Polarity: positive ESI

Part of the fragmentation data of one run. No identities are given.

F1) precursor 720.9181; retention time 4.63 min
**Dominant (>50%)** 215.129; 720.916
**Intermediate (10-50%)** 89.060; 93.069; 133.085; 143.104; 169.088; 171.102; 171.139; 177.113; 184.077; 216.130; 229.145; 259.153; 260.159; 434.166; 475.236; 495.264; 557.349; 703.398; 717.397; 718.373; 718.453; 718.858; 719.392
**Minor (<10%)** 133.102; 221.141; 275.137; 279.091; 483.815; 493.306; 581.315; 700.920; 701.422; 704.449; 710.398

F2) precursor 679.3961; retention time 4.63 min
**Dominant (>50%)** 215.126; 677.396
**Intermediate (10-50%)** 133.082; 149.098; 199.129; 216.130; 229.142; 233.072; 260.164; 335.180; 368.206; 429.210; 668.352; 675.364; 676.404; 676.872; 677.345
**Minor (<10%)** 89.052; 95.085; 97.100; 121.072; 153.092; 166.092; 171.101; 177.127; 186.126; 190.114; 222.114; 251.123; 331.125; 337.243; 396.199; 545.304; 585.349; 666.870; 677.869

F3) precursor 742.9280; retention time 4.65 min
**Dominant (>50%)** 215.127; 742.929
**Intermediate (10-50%)** 89.056; 107.082; 133.084; 145.084; 156.111; 171.102; 183.103; 205.105; 216.124; 219.138; 240.149; 259.141; 266.132; 304.142; 312.122; 335.214; 339.231; 347.203; 377.200; 459.268; 481.260; 483.364; 502.248; 563.292; 585.360; 625.292; 732.416; 739.297; 739.389; 740.402; 740.443; 740.944; 741.333; 741.402

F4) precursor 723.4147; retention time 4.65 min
**Dominant (>50%)** 184.072; 215.126; 720.398; 721.381; 721.418
**Intermediate (10-50%)** 89.061; 95.081; 103.073; 121.072; 169.122; 171.139; 197.119; 221.143; 223.136; 233.133; 241.132; 259.154; 271.151; 303.176; 315.216; 333.200; 337.162; 341.191; 352.186; 407.233; 449.243; 472.246; 481.577; 482.262; 677.910; 712.391; 719.388; 719.899; 720.910; 721.466; 721.888

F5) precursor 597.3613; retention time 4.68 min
**Dominant (>50%)** 199.128; 595.266; 595.355
**Intermediate (10-50%)** 127.076; 145.019; 145.092; 151.115; 166.100; 189.109; 211.127; 215.132; 220.135; 223.133; 229.146; 239.166; 283.160; 321.175; 351.216; 376.221; 377.231; 401.118; 401.225; 409.254; 439.200; 443.268; 445.272; 503.245; 535.273; 543.357; 551.285; 559.318; 577.327; 578.380; 593.298; 594.326; 594.384

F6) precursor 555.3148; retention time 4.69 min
**Dominant (>50%)** 555.317
**Intermediate (10-50%)** 119.090; 143.106; 552.317; 553.267; 553.340
**Minor (<10%)** 89.057; 125.095; 133.084; 137.096; 147.119; 151.077; 161.093; 177.108; 192.131; 198.126; 215.123; 219.109; 227.126; 227.166; 255.066; 271.183; 311.215; 318.157; 345.155; 368.220; 375.215; 391.228; 395.201; 410.198; 427.775; 536.314; 538.326; 551.802; 552.357; 552.793

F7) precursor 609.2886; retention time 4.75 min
**Dominant (>50%)** 609.288
**Intermediate (10-50%)** 591.334; 606.318; 606.360; 607.332
**Minor (<10%)** 99.045; 161.092; 171.067; 171.128; 179.098; 184.073; 199.134; 201.157; 215.124; 221.138; 229.144; 245.158; 246.134; 251.127; 267.156; 277.042; 303.172; 307.175; 385.219; 421.184; 423.203; 435.197; 456.169; 475.277; 484.219; 547.326; 570.323; 589.340; 602.320; 606.408; 607.399

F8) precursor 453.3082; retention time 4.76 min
**Dominant (>50%)** 171.137
**Intermediate (10-50%)** 101.055; 172.139; 435.313; 451.227; 451.267; 451.400
**Minor (<10%)** 99.069; 107.057; 117.068; 123.048; 133.086; 145.045; 146.088; 159.119; 175.120; 177.110; 181.092; 212.131; 215.123; 219.192; 225.151; 230.101; 239.126; 244.181; 249.165; 283.175; 291.154; 319.118; 342.189; 349.198; 357.678; 432.109; 433.259; 435.277; 450.375

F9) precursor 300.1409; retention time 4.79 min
**Dominant (>50%)** 107.087; 249.073; 263.082; 292.090
**Intermediate (10-50%)** 97.102; 110.974; 111.087; 123.072; 125.093; 143.099; 151.002; 153.090; 154.129; 157.085; 167.036; 184.002; 195.035; 207.100; 217.032; 219.126; 222.121; 222.154; 223.070; 226.052; 226.256; 227.033; 231.053; 235.079; 239.103; 245.065; 246.112; 252.155; 259.165; 274.190; 281.269; 283.161

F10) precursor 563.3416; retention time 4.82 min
**Dominant (>50%)** 563.348
**Intermediate (10-50%)** 125.094; 213.112; 227.130; 373.219; 387.244; 415.234; 525.308; 543.320; 560.331; 561.340; 561.811
**Minor (<10%)** 133.087; 145.096; 171.092; 199.104; 199.131; 207.057; 231.123; 235.168; 241.149; 245.144; 261.192; 263.125; 335.183; 335.221; 355.208; 365.212; 401.212; 402.209; 410.204; 417.256; 421.234; 544.343; 547.291; 560.830

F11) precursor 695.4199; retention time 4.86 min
**Dominant (>50%)** 693.387; 695.416
**Intermediate (10-50%)** 131.087; 133.083; 163.111; 184.070; 187.135; 199.131; 215.131; 547.310; 662.388; 692.378; 692.419; 693.320; 693.885
**Minor (<10%)** 171.135; 213.109; 227.135; 253.114; 291.161; 343.208; 350.199; 379.286; 469.282; 499.263; 524.266; 583.865; 630.872; 676.418; 678.364; 678.432; 679.418; 688.374; 691.854; 692.909; 693.484

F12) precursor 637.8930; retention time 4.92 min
**Dominant (>50%)** 634.353; 635.370; 636.349
**Intermediate (10-50%)** 89.056; 95.085; 109.100; 123.060; 133.085; 163.112; 167.111; 171.098; 177.122; 178.118; 197.142; 215.126; 216.127; 245.066; 277.140; 320.137; 323.258; 343.246; 435.246; 451.169; 541.300; 552.298; 558.282; 601.381; 611.859; 612.875; 619.317; 629.355; 634.834; 634.868; 635.298; 635.873; 636.391

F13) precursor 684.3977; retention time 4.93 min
**Dominant (>50%)** 681.348; 684.401
**Intermediate (10-50%)** 89.058; 101.058; 125.096; 133.086; 181.079; 199.126; 211.139; 215.128; 225.084; 225.129; 239.136; 260.057; 277.209; 279.149; 323.254; 327.213; 335.223; 397.216; 493.247; 544.290; 596.843; 605.355; 615.559; 643.369; 647.388; 655.413; 668.406; 673.394; 681.420; 681.909; 682.325; 682.383; 682.423; 682.871

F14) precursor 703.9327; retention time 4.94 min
**Dominant (>50%)** 215.127; 701.399; 702.410
**Intermediate (10-50%)** 89.058; 133.085; 137.062; 155.111; 164.115; 171.108; 177.098; 181.117; 187.150; 189.039; 199.131; 233.153; 239.163; 291.192; 335.225; 347.209; 357.203; 379.228; 388.219; 433.196; 446.262; 483.211; 605.372; 627.369; 631.375; 642.354; 644.371; 677.406; 693.424; 700.396; 700.923; 701.927; 702.363

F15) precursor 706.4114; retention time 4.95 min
**Dominant (>50%)** 706.411
**Intermediate (10-50%)** 133.086; 199.132; 215.129; 239.166; 627.361; 703.426; 703.932; 704.415
**Minor (<10%)** 107.084; 123.080; 125.092; 177.087; 177.112; 184.068; 189.108; 216.129; 223.168; 321.241; 389.223; 453.257; 498.287; 607.350; 624.332; 625.851; 633.363; 644.347; 653.337; 667.394; 669.377; 685.376; 686.418; 688.385; 689.423; 703.733; 704.323

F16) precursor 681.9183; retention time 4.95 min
**Dominant (>50%)** 215.126; 323.259; 678.371; 679.340; 679.403; 679.899; 680.370
**Intermediate (10-50%)** 109.065; 109.099; 133.087; 139.115; 161.100; 167.116; 178.128; 199.128; 229.124; 239.166; 241.149; 283.174; 305.173; 321.225; 369.201; 457.285; 486.314; 501.289; 530.294; 575.706; 594.347; 622.347; 622.833; 626.355; 642.386; 663.271; 666.390; 678.896; 681.924

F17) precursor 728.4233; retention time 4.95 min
**Dominant (>50%)** 728.427
**Intermediate (10-50%)** 133.084; 199.133; 215.127; 725.412; 725.874; 726.403
**Minor (<10%)** 89.063; 97.063; 139.077; 167.069; 177.099; 177.115; 195.126; 215.105; 239.156; 256.207; 291.192; 293.206; 323.179; 323.251; 355.203; 365.220; 379.702; 399.228; 455.355; 600.173; 649.375; 651.382; 666.381; 699.413; 716.921; 724.435; 725.363; 725.926; 726.376

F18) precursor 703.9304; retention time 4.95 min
**Dominant (>50%)** 199.131; 215.131; 701.418; 703.931
**Intermediate (10-50%)** 133.083; 149.094; 151.115; 153.094; 184.071; 197.155; 200.133; 216.135; 227.060; 239.161; 286.164; 295.174; 371.266; 391.209; 393.222; 433.248; 440.221; 482.282; 624.833; 624.887; 677.405; 683.368; 692.389; 694.398; 694.910; 700.350; 700.414; 700.921; 701.353; 701.856; 701.918; 702.385

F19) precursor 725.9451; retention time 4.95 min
**Dominant (>50%)** 215.129; 722.433; 723.423
**Intermediate (10-50%)** 89.055; 133.085; 145.013; 163.124; 171.102; 173.081; 181.074; 184.068; 187.135; 199.134; 215.069; 239.159; 259.164; 307.106; 313.176; 390.222; 397.217; 437.236; 445.249; 521.242; 576.292; 629.360; 697.415; 699.433; 707.873; 713.457; 714.949; 717.720; 719.409; 720.395; 723.387; 723.482; 724.425

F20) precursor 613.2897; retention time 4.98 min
**Dominant (>50%)** 613.292
**Intermediate (10-50%)** 99.039; 171.103; 209.049; 215.130; 227.129; 425.189; 453.183; 609.871; 610.334; 611.312; 611.377
**Minor (<10%)** 127.073; 145.084; 155.103; 165.089; 167.107; 175.145; 213.115; 227.070; 245.068; 289.167; 323.267; 349.198; 355.187; 372.226; 427.224; 455.199; 478.227; 565.320; 577.386; 593.366; 594.375; 597.344; 599.342; 610.838

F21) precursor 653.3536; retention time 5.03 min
**Dominant (>50%)** 653.351
**Intermediate (10-50%)** 89.059; 109.103; 184.069; 199.137; 215.128; 267.118; 637.407; 650.365; 650.430; 651.368
**Minor (<10%)** 119.082; 133.087; 139.072; 149.095; 155.101; 216.070; 227.161; 239.147; 241.074; 251.142; 257.159; 265.158; 317.203; 321.236; 335.218; 363.171; 366.241; 402.241; 443.286; 475.272; 504.277; 633.354; 635.389; 650.909; 651.811

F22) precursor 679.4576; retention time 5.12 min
**Dominant (>50%)** 679.453
**Intermediate (10-50%)** 215.127; 323.253; 493.241; 676.355; 676.383; 676.877; 677.356; 677.390; 677.447
**Minor (<10%)** 133.090; 157.119; 177.114; 184.074; 187.133; 197.114; 199.119; 212.138; 227.135; 233.065; 257.154; 259.149; 277.212; 333.203; 335.223; 365.228; 415.222; 454.212; 460.275; 503.327; 518.308; 520.809; 545.803; 660.401; 673.870; 675.951

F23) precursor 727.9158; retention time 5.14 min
**Dominant (>50%)** 725.407; 726.406
**Intermediate (10-50%)** 89.058; 93.067; 139.110; 189.043; 193.121; 199.131; 211.119; 215.134; 216.128; 229.145; 245.137; 269.129; 271.155; 291.194; 293.217; 303.177; 323.250; 348.207; 383.233; 414.218; 441.114; 469.250; 511.302; 573.868; 655.419; 688.409; 708.412; 709.378; 717.418; 724.359; 724.441; 725.487; 725.919; 727.919

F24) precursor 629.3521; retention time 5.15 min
**Dominant (>50%)** 627.348; 627.390; 629.355
**Intermediate (10-50%)** 89.063; 109.063; 162.131; 177.110; 179.139; 199.135; 209.117; 215.130; 227.128; 239.161; 293.213; 303.184; 317.212; 323.244; 369.226; 387.239; 415.229; 425.268; 435.230; 441.251; 469.248; 475.261; 553.313; 594.358; 610.356; 611.346; 612.347; 614.390; 615.881; 625.344; 626.341; 626.401; 627.850

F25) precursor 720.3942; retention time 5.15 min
**Dominant (>50%)** 215.126; 717.377; 717.427; 718.424; 720.400
**Intermediate (10-50%)** 89.057; 109.104; 127.073; 133.085; 164.066; 171.106; 184.074; 189.120; 199.133; 213.110; 229.143; 335.221; 337.236; 383.235; 391.241; 411.257; 482.238; 503.260; 523.359; 543.358; 578.337; 587.337; 593.336; 691.417; 699.923; 700.404; 703.433; 717.491; 717.904; 718.384; 718.877

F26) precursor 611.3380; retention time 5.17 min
**Dominant (>50%)** 611.339
**Intermediate (10-50%)** 171.101; 215.125; 409.227; 608.316; 609.346
**Minor (<10%)** 109.099; 133.079; 145.094; 157.018; 166.134; 177.112; 193.125; 263.077; 269.102; 277.097; 286.691; 287.186; 335.218; 337.238; 347.212; 354.215; 375.249; 405.220; 411.203; 422.237; 424.248; 435.209; 437.207; 448.296; 508.181; 511.252; 539.301; 596.305; 608.276; 608.349

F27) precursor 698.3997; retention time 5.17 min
**Dominant (>50%)** 215.124; 695.359; 695.422; 696.407
**Intermediate (10-50%)** 89.056; 143.105; 145.088; 149.094; 153.090; 177.089; 184.067; 197.123; 200.082; 233.069; 259.161; 291.194; 301.159; 319.147; 347.213; 358.198; 383.233; 454.266; 481.259; 485.723; 509.205; 518.778; 539.314; 673.432; 677.378; 680.408; 682.435; 688.370; 691.401; 695.470; 695.881; 696.350

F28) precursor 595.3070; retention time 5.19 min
**Dominant (>50%)** 595.304
**Intermediate (10-50%)** 133.083; 199.129; 215.129; 227.128; 323.256; 557.329; 592.323; 592.662; 593.322; 593.371
**Minor (<10%)** 89.058; 109.064; 113.051; 121.096; 149.131; 159.103; 205.126; 211.095; 225.144; 247.111; 279.150; 299.208; 315.186; 321.238; 324.267; 369.231; 373.235; 419.229; 540.347; 561.391; 564.393; 577.378; 591.869; 592.839; 593.423

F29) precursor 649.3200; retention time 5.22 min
**Dominant (>50%)** 649.327
**Intermediate (10-50%)** 89.059; 133.083; 177.122; 215.125; 337.239; 423.196; 475.229; 645.903; 646.344; 646.405; 647.349; 647.418
**Minor (<10%)** 123.127; 165.089; 189.115; 205.121; 207.137; 227.124; 227.159; 250.149; 256.165; 277.219; 285.196; 308.176; 323.252; 327.236; 335.220; 338.093; 462.218; 487.317; 494.243; 516.255; 629.390; 631.417; 646.305

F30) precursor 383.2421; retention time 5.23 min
**Dominant (>50%)** 383.238
**Intermediate (10-50%)** 193.122; 365.230; 368.305
**Minor (<10%)** 100.043; 113.024; 123.039; 125.059; 177.129; 181.121; 182.069; 183.079; 184.076; 185.133; 194.122; 196.957; 201.122; 205.082; 221.131; 237.154; 243.198; 259.152; 263.118; 279.211; 291.158; 301.217; 322.221; 327.174; 345.932; 349.273; 352.224; 354.209; 367.226; 372.200; 373.250; 381.194
